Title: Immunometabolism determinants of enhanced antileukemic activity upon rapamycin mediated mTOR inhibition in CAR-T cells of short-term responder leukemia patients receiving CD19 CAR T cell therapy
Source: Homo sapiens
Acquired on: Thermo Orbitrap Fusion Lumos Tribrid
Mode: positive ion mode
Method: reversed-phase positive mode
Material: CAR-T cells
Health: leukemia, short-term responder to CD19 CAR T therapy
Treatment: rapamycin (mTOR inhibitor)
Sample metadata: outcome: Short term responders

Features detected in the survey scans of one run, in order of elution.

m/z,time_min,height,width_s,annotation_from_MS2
163.9403,6.36,2.2e6,11,
158.9613,6.40,4.4e6,5,
163.9403,6.50,2.3e6,8,
141.9586,6.59,3.6e6,22,
118.9426,6.59,2.1e6,118,
297.0827,6.63,3.0e6,275,
158.9613,6.68,4.2e6,10,
116.9662,6.81,3.4e6,105,
158.9613,6.89,4.1e6,6,
141.9586,6.89,3.4e6,6,
371.1011,6.95,3.8e7,290,
223.0638,6.95,6.1e6,222,
356.0702,6.95,2.5e6,290,
158.9613,6.97,4.2e6,5,
135.9454,6.97,3.0e6,101,
163.9403,6.97,2.4e6,35,
158.9613,7.01,3.8e6,3,
141.9586,7.03,3.3e6,3,
158.9613,7.07,4.0e6,2,
141.9586,7.07,3.3e6,2,
163.9403,7.13,2.4e6,27,
158.9613,7.14,3.9e6,7,
141.9586,7.19,3.3e6,7,
373.0983,7.20,7.0e6,290,
135.9454,7.20,2.8e6,32,
158.9613,7.25,3.9e6,4,
141.9586,7.26,3.3e6,6,
355.0699,7.32,8.3e6,290,
158.9613,7.37,3.9e6,6,
311.1320,7.40,3.1e6,33,
118.9426,7.40,2.0e6,27,
329.1424,7.41,5.4e6,33,
135.9454,7.55,2.4e6,20,
158.9613,7.61,4.5e6,15,
141.9586,7.61,3.6e6,19,
158.9613,7.86,5.6e6,15,
141.9586,7.87,4.2e6,16,
113.9637,8.05,1.9e6,24,
158.9613,8.15,6.3e6,20,
139.9822,8.21,6.6e6,80,
158.9613,8.23,6.2e6,2,
141.9586,8.27,3.5e6,9,
113.9637,8.33,2.2e6,22,
158.9613,8.37,6.7e6,9,
158.9613,8.42,6.5e6,4,
141.9586,8.44,2.7e6,29,
113.9637,8.44,2.3e6,30,
158.9613,8.49,6.3e6,12,
158.9613,8.86,5.8e6,7,
122.0964,8.88,7.4e6,30,C8H12N+
113.9637,8.95,2.1e6,5,
158.9613,8.99,5.8e6,9,
113.9637,9.05,2.1e6,5,
205.0971,9.12,3.6e6,4,C11H13N2O2+
373.1732,9.12,2.6e6,4,
172.0588,9.12,1.9e6,6,
358.0748,9.13,1.2e7,5,
135.0747,9.13,9.3e6,4,
117.0642,9.13,7.9e6,4,
106.0765,9.13,7.6e6,4,
175.0673,9.13,6.5e6,5,
359.0824,9.13,6.3e6,4,
343.1101,9.13,5.4e6,5,
349.1273,9.13,5.4e6,6,
153.0853,9.13,5.1e6,4,
188.0707,9.13,5.0e6,4,
367.0903,9.13,4.3e6,5,
248.0312,9.13,3.1e6,7,
327.1327,9.13,2.9e6,5,
197.0492,9.13,2.9e6,6,
495.1880,9.13,2.6e6,4,
329.1214,9.13,2.5e6,5,
349.0799,9.13,2.4e6,6,
501.1577,9.13,2.2e6,4,
510.1525,9.13,2.1e6,4,
158.9613,9.26,5.4e6,8,
195.1227,9.27,2.0e6,19,
113.9637,9.31,2.0e6,14,
298.0970,9.35,2.5e6,5,C11H15N5O3S [M+H]+
122.0964,9.38,4.2e6,5,C8H12N+
158.9613,9.39,5.5e6,4,
113.9637,9.39,2.0e6,3,
122.0964,9.44,4.0e6,11,C8H12N+
158.9613,9.48,5.2e6,7,
139.9822,9.48,3.0e6,9,
208.1161,9.48,2.2e6,6,
158.9613,9.53,5.1e6,9,
144.9822,9.53,2.0e6,31,
239.1490,9.56,2.4e6,6,C10H23O6+
139.9822,9.64,2.8e6,5,
114.0913,9.68,3.2e6,5,C6H12NO+
158.9613,9.69,4.9e6,2,
122.0964,9.77,4.0e6,10,C8H12N+
139.9822,9.79,2.3e6,9,
144.9822,9.81,2.6e6,19,
130.1590,9.83,2.1e6,11,
122.0964,9.89,4.0e6,9,C8H12N+
144.9822,9.93,2.8e6,9,
344.2278,9.98,2.8e6,5,C14H30O8 [M+NH4]+
180.0656,10.03,2.5e6,4,C9H9NO3 [M+H]+
388.2540,10.13,2.8e6,4,C16H34O9 [M+NH4]+
158.9613,10.14,4.7e6,5,
138.0913,10.21,3.3e6,2,C8H12NO+
432.2802,10.27,2.7e6,4,
158.9613,10.29,4.7e6,4,
476.3063,10.38,2.5e6,4,
158.9613,10.42,4.8e6,14,
520.3325,10.47,2.2e6,5,C22H50NO12+
158.9613,10.66,4.4e6,8,
158.9613,10.74,4.5e6,10,
144.9822,10.77,4.0e6,51,
200.1434,10.88,7.4e6,4,
144.9822,10.92,4.6e6,12,
158.9613,10.94,4.3e6,17,
122.0964,11.05,5.9e6,51,C8H12N+
109.1012,11.06,1.9e6,4,C8H13+
202.2165,11.21,3.8e6,6,
158.9613,11.30,4.2e6,81,
122.0964,11.31,6.7e6,14,C8H12N+
144.9822,11.32,4.5e6,17,
246.2428,11.74,2.7e6,4,C14H32NO2+
269.1568,11.77,2.2e6,58,C15H25O2S+
212.1645,11.81,4.4e6,4,
230.1752,11.81,2.9e6,4,C12H24NO3+
122.0964,11.82,8.3e6,31,C8H12N+
200.1645,11.88,2.6e6,6,
195.1380,12.17,2.8e6,8,C12H19O2+
226.1803,12.21,1.6e7,4,
244.1908,12.21,1.0e7,4,C13H26NO3+
266.1727,12.21,4.0e6,4,C13H25NNaO3+
198.1853,12.21,1.9e6,4,C12H24NO+
274.2741,12.34,1.1e7,4,
214.1801,12.34,6.5e6,6,
290.2692,12.39,2.6e6,4,C16H36NO3+
122.0964,12.47,1.1e7,38,C8H12N+
122.0964,12.52,1.2e7,9,C8H12N+
122.0964,12.70,1.1e7,4,C8H12N+
228.1960,12.77,1.4e7,5,C13H26NO2+
250.1778,12.77,3.0e6,5,C13H25NNaO2+
279.0933,12.78,4.5e7,4,
269.2112,12.80,5.0e6,7,
309.2047,12.80,2.5e6,11,
122.0964,12.83,1.3e7,10,C8H12N+
255.1775,12.83,8.6e6,63,
240.1960,12.87,4.4e6,4,
223.0639,12.89,4.9e6,4,
255.1591,12.89,2.2e6,5,
158.1540,12.90,2.3e7,4,C9H20NO+
257.1932,12.90,4.2e6,51,
122.0964,12.92,1.5e7,4,C8H12N+
122.0964,13.02,1.5e7,11,C8H12N+
172.1696,13.02,6.1e6,4,
409.1622,13.03,2.1e6,4,C22H26NaO6+
387.1801,13.04,9.4e6,4,
404.2068,13.04,3.4e6,4,C22H30NO6+
307.1886,13.05,2.1e6,33,C16H28NaO4+
267.1955,13.06,4.5e6,13,C16H27O3+
209.1536,13.16,3.3e6,7,C13H21O2+
122.0964,13.20,1.6e7,4,C8H12N+
376.2592,13.21,7.1e7,4,
393.2859,13.21,2.7e7,4,C21H37N4O3+
421.3173,13.21,4.5e6,4,
398.2411,13.21,4.1e6,4,
415.2116,13.22,2.0e6,4,
122.0964,13.23,1.5e7,2,C8H12N+
255.1955,13.23,2.3e6,6,
311.1854,13.24,5.2e6,5,C17H27O5+
254.2115,13.24,2.8e6,4,C15H28NO2+
237.1851,13.24,2.6e6,6,
327.0082,13.25,2.4e6,5,
329.0052,13.26,2.2e6,5,
387.1932,13.45,4.0e7,4,
432.2381,13.45,1.6e7,4,
437.1935,13.45,8.8e6,4,
409.1753,13.45,4.6e6,4,
119.0855,13.45,3.7e6,5,
331.1307,13.45,2.7e6,4,
297.2427,13.45,2.6e6,6,C18H33O3+
404.2199,13.45,2.2e6,4,
281.1381,13.45,1.9e6,6,C15H21O5+
415.2116,13.46,4.9e7,4,
460.2695,13.46,4.7e6,4,C26H38NO6+
227.2008,13.62,3.0e6,4,C14H27O2+
611.1571,13.64,2.6e6,4,
628.1838,13.64,2.4e6,4,
415.2117,13.67,9.5e6,6,
437.1936,13.67,2.7e6,6,
295.2270,13.69,3.2e6,9,C18H31O3+
359.2404,13.81,2.8e6,4,
354.2851,13.82,7.4e7,4,
200.2009,13.88,2.0e7,4,C12H26NO+
310.2591,13.88,3.5e6,4,C15H36NO5+
223.0639,13.88,2.7e6,5,
297.0828,13.88,2.3e6,4,
477.1802,13.90,3.8e6,4,
219.1957,13.93,7.1e6,4,
236.2222,13.93,2.2e6,4,
458.4205,14.00,2.5e6,8,C27H56NO4+
526.2927,14.01,3.9e6,4,C27H45NO7P+
241.1984,14.03,6.3e6,61,
502.2930,14.07,9.7e6,4,
490.8172,14.09,2.7e6,2,
158.9613,14.09,2.0e6,4,
297.2427,14.11,3.7e6,6,C18H33O3+
279.2319,14.11,2.5e6,5,C18H31O2+
200.2009,14.14,2.2e6,5,C12H26NO+
271.2269,14.19,2.3e6,8,C16H31O3+
528.3084,14.20,3.4e6,4,LPE 22:5; C27H46NO7P [M+H]+
235.1694,14.23,3.3e6,5,
761.5884,14.38,2.1e6,59,
368.4250,14.42,2.4e6,4,
399.2508,14.44,9.5e6,4,C18H40O7P+
269.2477,14.50,3.7e6,5,C17H33O2+
139.9879,14.51,4.0e6,53,
123.0997,14.52,3.9e6,48,
372.3472,14.52,2.5e6,4,C22H46NO3+
279.1590,14.55,2.3e6,5,
149.0233,14.55,2.1e6,5,
297.0828,14.58,2.4e6,4,
389.1119,14.58,1.9e6,4,
223.0639,14.58,1.9e6,4,
760.5848,14.63,3.9e6,84,C42H82NO8P [M+H]+
530.3243,14.63,2.9e6,5,LPE 22:4; C27H48NO7P [M+H]+
123.0997,14.67,4.2e6,9,
337.2738,14.68,2.0e6,7,C21H37O3+
268.0825,14.70,1.6e7,4,
111.0202,14.74,9.1e6,83,
139.9879,14.75,4.6e6,28,
122.0964,14.78,5.1e7,3,C8H12N+
786.6005,14.82,1.5e7,89,PC 36:2; C44H84NO8P [M+H]+
782.5690,14.82,2.0e6,72,
339.2894,14.84,5.7e6,6,C21H39O3+
321.2790,14.84,2.2e6,6,
338.3419,14.87,3.2e6,9,C22H44NO+
228.2324,14.90,7.3e6,5,C14H30NO+
688.5207,14.95,2.1e6,5,
644.4947,14.96,2.8e6,6,
556.4419,14.99,5.6e6,6,
600.4685,14.99,4.0e6,6,
512.4156,15.01,5.4e6,5,C26H58NO8+
228.2324,15.02,7.0e6,5,C14H30NO+
468.3895,15.03,5.2e6,6,C24H54NO7+
424.3635,15.03,4.1e6,6,
380.3371,15.05,2.2e6,5,
139.9879,15.10,4.1e6,10,
463.1308,15.18,1.5e7,3,
371.1012,15.18,1.4e7,5,
223.0639,15.18,1.2e7,5,
297.0827,15.18,1.1e7,5,
480.1572,15.18,9.4e6,3,
445.1202,15.18,6.5e6,5,
299.0620,15.18,5.4e6,5,
355.0700,15.18,5.1e6,8,
248.0590,15.18,3.5e6,5,
281.0510,15.18,3.2e6,5,
322.0779,15.18,2.7e6,5,
149.0448,15.18,2.3e6,3,
268.2456,15.20,5.0e6,47,
111.0202,15.22,7.6e6,6,
429.0888,15.23,2.2e6,9,
702.2136,15.24,2.8e7,8,
311.2947,15.25,3.7e6,9,
705.2121,15.27,6.3e6,7,
746.5625,15.27,2.2e6,6,
730.2448,15.27,2.1e6,7,
702.5364,15.28,3.6e6,6,
658.5104,15.29,5.3e6,6,
614.4839,15.31,6.5e6,7,
681.4838,15.31,4.6e6,20,
637.3054,15.32,1.2e7,4,
570.4576,15.32,9.5e6,6,C29H64NO9+
654.3320,15.32,4.4e6,4,
122.0964,15.34,1.1e8,35,C8H12N+
663.4539,15.34,5.5e7,23,
708.5115,15.34,1.6e7,21,
526.4314,15.34,1.4e7,5,C27H60NO8+
607.3912,15.34,2.9e6,21,
482.4051,15.36,1.5e7,6,
706.4955,15.36,2.8e6,3,
438.3791,15.37,1.3e7,5,C23H52NO6+
680.4803,15.37,1.1e7,19,
394.3528,15.37,5.8e6,6,C21H48NO5+
139.9879,15.38,5.8e6,18,
122.1004,15.38,2.7e6,5,
122.0991,15.38,2.3e6,6,
379.3207,15.38,2.1e6,11,
630.1742,15.40,2.0e6,4,
522.5975,15.42,3.0e6,4,
710.5182,15.42,2.4e6,16,
685.4354,15.42,1.9e6,18,
110.0200,15.43,1.9e6,26,
182.9852,15.44,2.1e6,103,
363.3258,15.49,2.1e6,7,
398.3630,15.49,2.0e6,8,
381.3363,15.50,6.5e6,6,C24H45O3+
144.9821,15.51,7.1e7,15,
111.0202,15.51,1.2e7,30,
121.9662,15.51,3.2e6,12,
426.3945,15.51,2.6e6,7,
139.9879,15.52,5.5e6,29,
112.0179,15.52,4.7e6,85,
100.5099,15.52,3.0e6,114,
683.3477,15.52,2.8e6,4,
141.9833,15.52,2.2e6,105,
184.9856,15.53,4.3e6,80,
183.1017,15.56,2.3e6,174,
850.2507,15.57,1.3e7,12,
318.1913,15.57,3.8e6,110,C15H28NO6+
186.9811,15.58,2.0e6,41,
270.2792,15.59,7.0e6,6,C17H36NO+
377.2295,15.59,2.1e6,4,
999.2883,15.60,3.7e6,22,
139.0753,15.60,2.6e6,186,C8H11O2+
256.2635,15.61,7.7e6,5,C16H34NO+
121.1012,15.61,2.5e6,162,C9H13+
628.4997,15.63,3.0e6,7,
103.9554,15.63,2.6e6,19,
672.5261,15.63,1.9e6,6,
118.0651,15.66,2.2e6,165,
584.4733,15.67,3.6e6,7,
998.2876,15.67,3.4e6,22,
496.4207,15.68,8.0e6,6,C26H58NO7+
540.4470,15.68,5.3e6,6,
137.0961,15.68,4.1e6,155,C9H13O+
1000.2866,15.68,3.4e6,22,
123.0803,15.68,1.3e7,147,C8H11O+
346.2224,15.68,3.1e6,78,C17H32NO6+
111.0804,15.68,2.2e6,152,
332.2069,15.68,2.2e6,81,
436.2542,15.68,1.9e6,96,
452.3945,15.70,9.2e6,6,
336.2018,15.70,3.7e6,126,C15H30NO7+
408.3684,15.70,4.8e6,6,
334.2225,15.70,2.4e6,59,
1001.2866,15.70,2.0e6,22,
404.2645,15.71,2.5e6,68,
334.1861,15.71,2.0e6,102,
306.1914,15.71,2.0e6,80,
122.0964,15.72,1.4e8,68,C8H12N+
348.2017,15.74,2.0e6,85,
554.1757,15.75,5.9e7,4,
371.1011,15.75,5.0e7,4,
355.0699,15.75,1.8e7,5,
223.0638,15.75,8.2e6,5,
111.0202,15.75,7.3e6,5,
582.2071,15.75,6.5e6,4,
537.1494,15.75,5.4e6,4,
248.0589,15.75,4.8e6,4,
519.1388,15.75,3.8e6,5,
445.1200,15.75,3.2e6,4,
559.1311,15.75,2.0e6,4,
297.0827,15.75,1.9e6,5,
299.0619,15.76,2.0e6,5,
550.6286,15.78,1.2e7,5,
169.0859,15.78,3.3e6,181,C9H13O3+
122.1014,15.78,1.9e6,6,
647.4225,15.83,2.8e6,10,
118.1226,15.83,2.4e6,89,
111.0202,15.84,6.4e6,15,
124.0868,15.86,2.4e7,3,
179.1067,15.89,2.5e6,151,C11H15O2+
683.3473,15.90,2.6e6,3,
704.1928,15.95,2.9e6,5,
459.2658,15.95,2.6e6,5,
353.3415,15.95,2.1e6,10,
927.2677,15.96,4.2e6,11,
408.2594,15.96,2.3e6,49,
705.1938,15.96,2.2e6,4,
320.2069,15.98,2.8e6,78,
124.0868,15.99,6.3e7,2,
392.2644,15.99,2.1e6,65,
924.2695,16.00,9.6e6,12,
352.2330,16.01,4.2e6,60,C16H34NO7+
360.2381,16.01,2.2e6,60,
364.2331,16.02,3.9e6,87,C17H34NO7+
390.2488,16.02,2.0e6,67,
362.2174,16.03,2.9e6,107,C17H32NO7+
324.2018,16.03,2.3e6,80,
202.2165,16.04,3.8e6,102,C12H28NO+
473.2811,16.05,1.9e6,5,
290.1601,16.06,2.3e6,102,C13H24NO6+
138.0913,16.07,2.8e7,89,C8H12NO+
274.1650,16.09,2.2e6,101,
376.2329,16.13,2.8e6,92,C18H34NO7+
380.2279,16.14,2.8e6,107,C17H34NO8+
426.3946,16.14,2.7e6,5,
420.2594,16.14,2.6e6,90,C20H38NO8+
392.2281,16.14,2.5e6,100,C18H34NO8+
350.2174,16.14,2.4e6,64,
302.1965,16.14,2.2e6,87,
153.0910,16.14,2.0e6,170,
468.4412,16.16,1.9e6,7,
423.3836,16.17,4.4e6,6,C27H51O3+
440.4100,16.17,1.9e6,8,
667.4791,16.21,2.4e6,4,
689.4927,16.21,1.9e6,4,
124.0868,16.23,2.2e7,3,
645.4665,16.25,3.0e6,5,
130.1590,16.25,2.5e6,104,
150.0913,16.25,2.0e6,114,
